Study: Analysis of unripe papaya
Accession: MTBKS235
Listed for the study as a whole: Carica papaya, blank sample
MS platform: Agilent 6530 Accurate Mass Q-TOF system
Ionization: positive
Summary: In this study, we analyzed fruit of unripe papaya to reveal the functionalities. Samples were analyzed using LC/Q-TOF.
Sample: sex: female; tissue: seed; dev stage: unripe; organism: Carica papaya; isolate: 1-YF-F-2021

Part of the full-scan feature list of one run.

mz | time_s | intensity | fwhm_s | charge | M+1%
773.109 | 979 | 1.5e3 | 5 | - | -
217.051 | 979 | 1.3e3 | 6 | - | -
623.621 | 979 | 1.2e3 | 5 | 2 | 79
539.042 | 979 | 1.2e3 | 4 | - | -
377.143 | 979 | 3.0e3 | 4 | - | -
160.044 | 979 | 1.8e3 | 7 | - | -
500.104 | 979 | 1.6e3 | 4 | - | -
274.091 | 979 | 1.5e3 | 6 | - | -
308.042 | 979 | 1.2e3 | 2 | - | -
171.990 | 980 | 3.3e3 | 8 | - | -
250.053 | 980 | 2.4e3 | 6 | - | -
505.090 | 980 | 2.1e3 | 4 | - | -
378.569 | 980 | 1.5e3 | 4 | - | -
176.069 | 980 | 1.4e3 | 7 | - | -
197.038 | 980 | 1.4e3 | 9 | - | -
395.073 | 980 | 1.3e3 | 6 | - | -
302.067 | 980 | 1.7e3 | 7 | - | -
246.174 | 980 | 1.3e3 | 5 | - | -
303.066 | 980 | 1.2e3 | 8 | - | -
193.076 | 980 | 2.7e3 | 7 | - | -
257.544 | 980 | 2.2e3 | 5 | - | -
308.038 | 980 | 1.5e3 | 4 | - | -
634.609 | 980 | 1.2e3 | 2 | - | -
491.345 | 980 | 1.2e3 | 4 | - | -
407.235 | 981 | 2.7e3 | 6 | 1 | 22
258.075 | 981 | 1.6e3 | 7 | - | -
241.079 | 981 | 1.5e3 | 2 | - | -
289.024 | 981 | 3.2e3 | 4 | - | -
159.021 | 981 | 1.3e3 | 2 | - | -
150.538 | 982 | 1.8e3 | 8 | - | -
143.030 | 982 | 1.5e3 | 2 | - | -
346.073 | 983 | 1.7e3 | 6 | - | -
346.077 | 984 | 1.8e3 | 3 | - | -
530.107 | 984 | 2.0e3 | 3 | - | -
325.136 | 986 | 2.8e3 | 4 | - | -
59.050 | 986 | 1.6e3 | 16 | - | -
193.141 | 987 | 3.3e3 | 19 | - | -
158.001 | 989 | 1.8e3 | 15 | - | -
194.080 | 993 | 1.5e3 | 7 | - | -
182.965 | 994 | 1.5e3 | 2 | - | -
384.089 | 994 | 1.6e3 | 6 | - | -
140.953 | 995 | 1.3e3 | 20 | - | -
151.080 | 995 | 1.2e3 | 4 | - | -
112.005 | 995 | 1.8e3 | 18 | - | -
245.183 | 997 | 1.6e3 | 4 | - | -
128.023 | 997 | 1.3e3 | 3 | - | -
590.238 | 997 | 1.3e3 | 4 | - | -
149.951 | 997 | 2.0e3 | 24 | - | -
222.147 | 998 | 2.3e3 | 5 | - | -
256.187 | 999 | 1.2e3 | 8 | - | -
112.006 | 1000 | 1.7e3 | 11 | - | -
491.342 | 1000 | 2.3e3 | 5 | 1 | 30
339.098 | 1000 | 2.0e3 | 6 | - | -
246.676 | 1002 | 1.8e3 | 4 | - | -
152.036 | 1002 | 1.2e3 | 13 | - | -
279.694 | 1002 | 1.6e3 | 3 | 2 | 32
291.083 | 1003 | 3.3e3 | 4 | - | -
243.132 | 1004 | 1.4e3 | 4 | - | -
182.966 | 1005 | 1.2e3 | 2 | - | -
151.948 | 1006 | 1.4e3 | 17 | - | -
103.955 | 1008 | 1.2e3 | 8 | - | -
223.986 | 1009 | 1.9e3 | 41 | - | -
97.966 | 1009 | 1.4e3 | 2 | - | -
140.952 | 1010 | 1.2e3 | 8 | - | -
182.969 | 1012 | 1.2e3 | 2 | - | -
477.306 | 1012 | 1.6e3 | 5 | - | -
532.345 | 1014 | 1.7e3 | 2 | - | -
248.110 | 1017 | 1.5e3 | 4 | - | -
84.959 | 1020 | 3.4e3 | 516 | - | -
238.069 | 1020 | 1.4e3 | 8 | - | -
140.951 | 1022 | 1.3e3 | 2 | - | -
246.677 | 1023 | 3.5e3 | 10 | 2 | 28
507.338 | 1023 | 1.3e3 | 5 | - | -
182.969 | 1024 | 1.3e3 | 3 | - | -
254.173 | 1024 | 1.3e3 | 4 | - | -
134.043 | 1024 | 1.4e3 | 2 | - | -
143.000 | 1025 | 2.6e3 | 59 | - | -
255.181 | 1026 | 2.6e3 | 8 | - | -
238.068 | 1026 | 1.3e3 | 8 | - | -
520.328 | 1029 | 3.3e3 | 5 | - | -
158.001 | 1030 | 1.8e3 | 24 | - | -
112.006 | 1030 | 1.9e3 | 26 | - | -
140.953 | 1031 | 1.2e3 | 12 | - | -
255.180 | 1031 | 1.6e3 | 4 | - | -
398.105 | 1032 | 1.4e3 | 10 | - | -
380.091 | 1032 | 1.2e3 | 4 | - | -
246.803 | 1032 | 1.4e3 | 5 | - | -
254.172 | 1032 | 1.3e3 | 4 | - | -
434.198 | 1033 | 1.7e3 | 4 | 1 | 26
237.172 | 1037 | 2.8e3 | 4 | - | -
473.334 | 1037 | 1.8e3 | 6 | 1 | 38
151.949 | 1037 | 1.2e3 | 12 | - | -
238.071 | 1037 | 1.3e3 | 9 | - | -
149.951 | 1038 | 1.9e3 | 36 | - | -
294.189 | 1038 | 1.3e3 | 2 | - | -
493.360 | 1040 | 1.6e3 | 3 | 1 | 37
223.987 | 1040 | 1.9e3 | 14 | - | -
182.970 | 1040 | 1.3e3 | 2 | - | -
462.270 | 1041 | 1.2e3 | 2 | - | -
280.188 | 1042 | 1.4e3 | 1 | - | -
182.972 | 1042 | 1.4e3 | 4 | - | -
267.183 | 1043 | 2.7e3 | 3 | - | -
158.964 | 1043 | 2.7e3 | 79 | - | -
223.989 | 1043 | 1.5e3 | 4 | - | -
493.354 | 1044 | 2.9e3 | 4 | - | -
280.189 | 1044 | 1.4e3 | 2 | - | -
140.953 | 1044 | 1.3e3 | 8 | - | -
124.110 | 1045 | 1.8e3 | 4 | - | -
143.000 | 1045 | 2.3e3 | 158 | - | -
538.273 | 1045 | 1.5e3 | 4 | - | -
182.967 | 1045 | 1.3e3 | 1 | - | -
221.171 | 1045 | 1.3e3 | 5 | - | -
152.035 | 1045 | 1.2e3 | 4 | - | -
564.354 | 1045 | 2.0e3 | 5 | - | -
256.189 | 1046 | 2.7e3 | 5 | - | -
192.172 | 1046 | 1.2e3 | 6 | - | -
537.270 | 1046 | 3.7e3 | 5 | - | -
238.976 | 1046 | 2.1e3 | 4 | - | -
380.275 | 1046 | 2.6e3 | 4 | - | -
539.271 | 1046 | 1.9e3 | 4 | - | -
229.173 | 1047 | 2.8e3 | 6 | 2 | 41
146.058 | 1047 | 2.6e3 | 4 | - | -
149.952 | 1047 | 1.8e3 | 46 | - | -
240.184 | 1048 | 1.9e3 | 3 | - | -
158.001 | 1048 | 1.5e3 | 9 | - | -
280.186 | 1050 | 1.7e3 | 4 | - | -
247.684 | 1051 | 1.8e3 | 2 | - | -
533.352 | 1052 | 1.3e3 | 3 | 1 | 26
122.963 | 1052 | 2.0e3 | 7 | - | -
302.158 | 1052 | 2.0e3 | 3 | - | -
267.181 | 1052 | 1.9e3 | 3 | - | -
323.097 | 1053 | 1.8e3 | 2 | - | -
182.968 | 1054 | 1.3e3 | 2 | - | -
323.102 | 1055 | 2.2e3 | 4 | - | -
124.111 | 1055 | 1.3e3 | 5 | - | -
408.290 | 1055 | 1.6e3 | 4 | - | -
511.325 | 1055 | 2.2e3 | 5 | - | -
537.270 | 1056 | 3.7e3 | 4 | 1 | 36
229.173 | 1056 | 2.8e3 | 4 | - | -
247.686 | 1056 | 1.9e3 | 6 | - | -
256.189 | 1056 | 1.8e3 | 6 | - | -
238.974 | 1056 | 1.5e3 | 3 | - | -
485.155 | 1056 | 1.2e3 | 4 | - | -
380.277 | 1056 | 1.9e3 | 5 | 1 | 34
240.187 | 1056 | 1.9e3 | 1 | - | -
151.948 | 1058 | 1.2e3 | 30 | - | -
321.105 | 1059 | 1.6e3 | 4 | - | -
350.084 | 1059 | 2.8e3 | 4 | 1 | 24
182.971 | 1059 | 1.2e3 | 3 | - | -
506.294 | 1059 | 1.2e3 | 5 | 1 | 45
608.379 | 1060 | 1.3e3 | 4 | 1 | 43
491.343 | 1060 | 1.6e3 | 11 | 1 | 29
244.180 | 1060 | 1.3e3 | 2 | - | -
253.165 | 1061 | 1.5e3 | 3 | - | -
247.686 | 1062 | 1.4e3 | 4 | - | -
491.348 | 1062 | 1.4e3 | 2 | - | -
158.002 | 1062 | 1.2e3 | 14 | - | -
487.348 | 1062 | 1.2e3 | 3 | - | -
244.177 | 1062 | 1.7e3 | 4 | - | -
176.069 | 1064 | 2.9e3 | 4 | - | -
130.067 | 1064 | 1.5e3 | 2 | - | -
369.164 | 1064 | 1.4e3 | 4 | - | -
360.103 | 1064 | 3.8e3 | 5 | 1 | 25
511.323 | 1067 | 1.5e3 | 4 | - | -
209.081 | 1068 | 1.2e3 | 3 | - | -
511.327 | 1068 | 1.6e3 | 2 | 1 | 34
632.248 | 1068 | 1.2e3 | 5 | - | -
220.166 | 1068 | 2.0e3 | 3 | - | -
407.286 | 1069 | 1.4e3 | 5 | - | -
321.103 | 1069 | 1.4e3 | 5 | - | -
325.219 | 1070 | 2.9e3 | 14 | - | -
157.999 | 1071 | 1.4e3 | 7 | - | -
245.186 | 1071 | 2.4e3 | 4 | - | -
291.095 | 1072 | 2.6e3 | 4 | - | -
158.001 | 1072 | 1.5e3 | 20 | - | -
550.320 | 1073 | 1.2e3 | 5 | 1 | 42
550.325 | 1074 | 1.3e3 | 2 | - | -
182.964 | 1075 | 1.3e3 | 2 | - | -
247.183 | 1075 | 2.5e3 | 13 | - | -
182.970 | 1078 | 1.4e3 | 5 | - | -
374.141 | 1079 | 3.2e3 | 5 | - | -
112.007 | 1080 | 1.5e3 | 2 | - | -
239.179 | 1084 | 1.6e3 | 6 | - | -
239.182 | 1085 | 1.3e3 | 2 | - | -
357.239 | 1086 | 1.2e3 | 3 | - | -
341.167 | 1086 | 2.7e3 | 5 | - | -
324.141 | 1086 | 1.8e3 | 4 | 1 | 23
362.096 | 1086 | 1.8e3 | 5 | - | -
346.122 | 1087 | 1.3e3 | 4 | - | -
232.116 | 1087 | 1.4e3 | 5 | - | -
350.042 | 1087 | 1.3e3 | 4 | - | -
329.114 | 1088 | 3.5e3 | 5 | - | -
334.069 | 1088 | 1.8e3 | 5 | - | -
198.939 | 1088 | 1.3e3 | 9 | - | -
292.188 | 1089 | 1.6e3 | 4 | 2 | 49
182.968 | 1089 | 1.3e3 | 14 | - | -
246.173 | 1090 | 1.3e3 | 4 | - | -
237.170 | 1090 | 1.3e3 | 8 | - | -
502.368 | 1091 | 1.5e3 | 4 | - | -
501.367 | 1092 | 3.8e3 | 5 | - | -
